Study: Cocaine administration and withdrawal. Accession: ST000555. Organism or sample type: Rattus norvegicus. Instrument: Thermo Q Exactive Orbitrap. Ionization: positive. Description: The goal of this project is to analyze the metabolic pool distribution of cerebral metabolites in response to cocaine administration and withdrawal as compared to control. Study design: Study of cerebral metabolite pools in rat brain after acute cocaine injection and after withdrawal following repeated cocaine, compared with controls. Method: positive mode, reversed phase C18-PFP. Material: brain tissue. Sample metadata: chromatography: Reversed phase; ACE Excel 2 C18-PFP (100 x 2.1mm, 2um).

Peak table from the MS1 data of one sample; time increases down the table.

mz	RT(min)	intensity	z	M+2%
376.2	1.29	9.4e4	1	9
368.9	1.29	6.2e4	-	-
253.2	1.29	5.3e4	1	-
279.3	1.29	9.5e4	-	-
161.3	1.29	6.7e4	-	-
353.1	1.29	5.4e4	-	-
298.1	1.29	4.3e4	1	-
213.1	1.30	4.0e4	-	-
193.1	1.31	5.8e4	-	-
157.2	1.31	5.2e4	-	-
117.2	1.31	3.3e4	-	-
189.2	1.31	4.4e4	-	-
749.3	1.31	3.9e4	-	-
533.8	1.32	1.1e5	1	10
330.1	1.32	9.9e4	-	-
261.9	1.32	8.4e4	-	-
113.2	1.32	5.3e4	-	-
329.4	1.32	4.8e4	-	-
433.5	1.32	4.8e4	1	-
385.2	1.32	3.3e4	-	-
370.9	1.33	1.4e5	1	12
592.6	1.33	8.8e4	1	6
917.1	1.33	8.7e4	1	-
674.7	1.33	8.5e4	1	-
607.5	1.33	5.9e4	-	-
672.0	1.33	4.8e4	-	-
370.0	1.33	4.5e4	-	-
240.3	1.33	3.5e4	-	-
269.2	1.33	7.2e4	1	-
672.6	1.33	3.9e4	-	-
425.8	1.33	3.4e4	-	-
349.0	1.34	5.6e4	-	-
206.2	1.34	4.8e4	-	-
326.2	1.35	1.3e5	1	14
278.1	1.35	9.8e4	-	-
364.0	1.35	8.9e4	-	-
400.0	1.35	5.0e4	-	-
361.1	1.35	1.5e5	1	16
201.2	1.35	4.9e4	-	-
242.2	1.35	4.1e4	-	-
